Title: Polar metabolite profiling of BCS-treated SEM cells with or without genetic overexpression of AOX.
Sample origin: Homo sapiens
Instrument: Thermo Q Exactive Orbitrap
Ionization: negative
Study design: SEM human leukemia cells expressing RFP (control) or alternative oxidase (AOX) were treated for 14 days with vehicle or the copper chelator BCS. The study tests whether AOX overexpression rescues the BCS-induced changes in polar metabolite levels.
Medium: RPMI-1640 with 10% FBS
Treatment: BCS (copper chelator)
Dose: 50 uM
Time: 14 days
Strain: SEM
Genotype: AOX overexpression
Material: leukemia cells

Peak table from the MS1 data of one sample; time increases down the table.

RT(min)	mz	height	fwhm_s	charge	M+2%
0.29	89.024	5.2e5	17	-	-
0.43	166.054	4.4e5	13	-	-
0.58	166.054	4.9e5	24	-	-
0.65	89.024	5.1e5	23	-	-
0.91	89.024	5.3e5	24	-	-
0.98	272.883	1.5e5	63	-	-
0.98	194.906	4.1e5	82	-	-
0.98	195.906	6.7e4	79	-	-
1.00	166.054	4.5e5	17	-	-
1.37	166.054	4.9e5	22	-	-
1.37	89.024	4.8e5	20	-	-
1.68	865.509	4.4e5	8	1	-
1.68	867.523	2.8e5	6	1	-
1.68	819.522	2.8e5	8	-	-
1.68	869.536	1.4e5	6	-	-
1.68	581.371	6.7e4	5	2	-
1.68	629.275	5.8e4	5	-	-
1.70	647.249	1.3e5	6	1	-
1.70	675.282	9.2e4	6	-	-
1.70	645.233	6.0e4	5	-	-
1.70	591.185	6.0e4	3	-	-
1.71	747.521	1.2e6	7	-	-
1.71	775.555	6.2e5	7	1	-
1.71	534.302	5.1e5	7	1	-
1.71	465.304	3.7e5	4	1	-
1.71	773.538	1.8e5	8	-	-
1.71	821.536	1.7e5	6	1	-
1.71	619.218	1.6e5	4	-	-
1.71	314.133	1.1e5	5	2	-
1.71	332.174	1.1e5	6	-	-
1.71	745.505	9.8e4	6	-	-
1.71	594.380	7.9e4	5	2	-
1.71	480.225	5.9e4	4	-	-
1.71	417.211	5.9e4	4	-	-
1.72	456.274	3.7e5	7	1	-
1.72	653.305	6.7e4	3	-	-
1.73	836.551	1.0e6	6	1	-
1.73	786.533	1.0e6	7	1	-
1.73	834.532	9.9e5	7	1	-
1.73	810.533	9.1e5	7	1	-
1.73	838.567	7.0e5	7	1	24
1.73	861.556	5.0e5	7	1	-
1.73	812.548	4.8e5	6	-	-
1.73	98.398	4.6e5	6	-	-
1.73	473.282	3.9e5	6	1	-
1.73	913.583	3.4e5	6	-	-
1.73	72.703	3.2e5	6	-	-
1.73	87.619	2.8e5	6	-	-
1.73	911.569	2.7e5	4	1	-
1.73	774.541	2.7e5	7	-	-
1.73	98.509	2.5e5	6	-	-
1.73	668.283	2.3e5	4	-	-
1.73	859.537	1.6e5	6	-	-
1.73	506.270	1.4e5	4	-	-
1.73	98.396	1.4e5	4	-	-
1.73	421.226	1.0e5	4	-	-
1.73	464.246	9.8e4	3	-	-
1.73	381.247	9.2e4	4	-	-
1.73	367.232	8.5e4	4	-	-
1.73	524.249	5.7e4	4	-	-
1.75	626.273	1.0e6	6	1	-
1.75	434.309	8.3e5	6	1	-
1.75	393.769	4.7e5	6	-	-
1.75	353.216	2.0e5	5	-	-
1.75	463.263	1.5e5	4	-	-
1.75	760.519	9.4e5	9	1	-
1.75	863.571	7.3e5	7	1	-
1.75	748.531	6.1e5	13	-	-
1.75	265.148	4.4e5	7	-	-
1.75	162.982	3.3e5	6	-	-
1.75	857.525	3.2e5	6	1	-
1.75	814.563	2.9e5	6	-	-
1.75	254.249	2.0e5	4	-	-
1.75	488.256	1.9e5	4	-	-
1.75	300.254	1.4e5	4	-	-
1.75	296.260	1.4e5	3	-	-
1.75	298.275	1.3e5	3	-	-
1.77	328.286	7.8e5	6	1	-
1.77	323.169	6.5e5	7	-	-
1.77	697.295	2.3e5	4	-	-
1.78	183.011	1.2e6	9	-	-
1.78	750.550	1.1e6	16	1	-
1.78	281.248	1.1e6	10	-	-
1.78	282.280	9.6e5	6	-	-
1.78	764.529	8.6e5	12	1	-
1.78	749.193	6.8e5	7	1	-
1.78	722.516	6.5e5	12	1	-
1.78	269.248	5.6e5	10	-	-
1.78	298.943	4.4e5	6	-	-
1.78	344.979	2.7e5	6	-	-
1.78	326.270	1.9e5	4	-	-
1.78	778.580	1.8e5	4	-	-
1.78	438.991	1.5e5	7	-	-
1.80	536.503	2.1e5	7	-	-
1.80	339.164	2.1e5	9	-	-
1.80	735.174	1.2e6	7	1	18
1.80	309.153	8.5e5	7	-	-
1.80	721.159	7.9e5	7	-	-
1.80	327.163	3.5e5	10	-	-
1.80	341.179	2.7e5	10	-	-
1.80	325.147	2.4e5	11	-	-
1.80	79.957	1.9e5	7	-	-
1.80	506.977	1.9e5	12	-	-
1.80	280.983	1.6e5	5	-	-
1.80	740.525	1.4e5	6	-	-
1.82	382.999	6.3e5	9	-	-
1.83	275.979	1.4e6	8	-	-
1.83	391.024	1.3e6	9	1	-
1.83	447.135	1.2e6	9	1	-
1.83	224.002	1.2e6	9	-	-
1.83	151.981	9.4e5	10	-	-
1.83	305.019	8.9e5	8	-	-
1.83	742.542	8.6e5	18	1	-
1.83	336.327	7.6e5	8	-	-
1.83	259.984	7.2e5	9	-	-
1.83	94.753	6.9e5	9	-	-
1.83	105.751	6.6e5	9	-	-
1.83	257.990	5.0e5	9	-	-
1.83	179.017	4.9e5	10	-	-
1.83	334.001	4.0e5	9	-	-
1.83	337.012	3.9e5	8	-	-
1.83	815.032	3.9e5	6	-	-
1.83	108.003	3.7e5	9	-	-
1.83	894.590	3.6e5	6	-	-
1.83	423.238	3.4e5	7	-	-
1.83	122.990	3.2e5	7	-	-
1.83	872.604	3.1e5	16	-	-
1.83	334.978	3.0e5	6	-	-
1.83	135.986	2.7e5	7	-	-
1.83	485.991	2.4e5	11	-	-
1.83	164.017	2.2e5	6	-	-
1.83	154.962	2.0e5	10	-	-
1.85	241.217	4.9e5	9	-	-
1.85	289.024	3.4e5	6	-	-
1.85	316.010	2.0e5	9	-	-
1.85	868.576	9.3e5	10	1	-
1.85	842.561	8.4e5	10	1	-
1.85	168.966	7.1e5	9	-	-
1.85	818.559	6.1e5	15	-	-
1.85	290.990	5.6e5	8	-	-
1.85	318.998	5.6e5	9	-	-
1.85	295.137	4.6e5	7	-	-
1.85	363.978	4.2e5	9	-	-
1.85	288.015	3.3e5	9	-	-
1.85	94.226	2.8e5	7	-	-
1.85	277.181	2.8e5	8	-	-
1.85	279.160	2.6e5	8	-	-
1.85	341.060	2.5e5	6	-	-
1.85	297.243	2.3e5	10	-	-
1.85	279.233	1.8e5	11	-	-
1.87	248.080	8.3e5	9	-	-
1.87	379.211	3.3e5	8	-	-
1.88	798.253	1.0e6	6	-	-
1.88	848.608	9.6e5	34	-	-
1.88	792.543	9.4e5	13	1	-
1.88	744.557	8.3e5	37	1	-
1.88	212.002	8.0e5	10	-	-
1.88	870.592	7.7e5	18	1	-
1.88	420.033	7.4e5	8	-	-
1.88	185.969	5.9e5	13	-	-
1.88	225.010	4.7e5	6	-	-
1.88	123.999	4.6e5	13	-	-
1.88	223.028	4.6e5	8	-	-
1.88	239.129	4.1e5	7	-	-
1.88	832.986	3.9e5	4	-	-
1.88	309.984	3.3e5	9	-	-
1.88	388.061	2.7e5	8	-	-
1.88	266.032	2.2e5	7	-	-
1.88	257.175	1.8e5	6	-	-
1.88	184.961	1.7e5	9	-	-
1.88	241.181	1.5e5	6	-	-
1.89	393.022	9.2e5	7	-	-
1.89	423.043	9.2e5	12	-	-
1.89	457.974	3.2e5	8	-	-
1.89	338.106	2.1e5	6	-	-
1.89	673.485	1.3e5	6	-	-
1.90	205.160	4.6e5	12	-	-
1.90	410.978	4.5e5	8	-	-
1.90	352.981	4.3e5	13	-	-
1.90	423.224	4.0e5	3	-	-
1.90	332.974	3.9e5	11	-	-
1.90	210.041	3.6e5	15	-	-
1.90	213.186	2.9e5	10	-	-
1.90	844.576	2.9e5	10	-	-
1.90	422.759	2.8e5	4	-	-
1.90	378.805	2.7e5	4	-	-
1.90	195.139	2.6e5	7	-	-
1.90	768.554	2.3e5	13	-	-
1.90	223.134	2.2e5	7	-	-
1.90	228.205	2.0e5	6	-	-
1.90	110.991	1.8e5	6	-	-
1.90	395.165	1.4e5	5	-	-
1.90	247.170	1.2e5	6	-	-
1.92	551.957	4.2e5	10	1	-
1.92	456.972	1.1e6	8	-	-
1.92	269.139	8.6e5	9	-	-
1.92	349.977	8.0e5	10	-	-
1.92	193.008	5.7e5	10	-	-
1.92	239.060	5.4e5	8	-	-
1.92	251.483	4.9e5	9	-	-
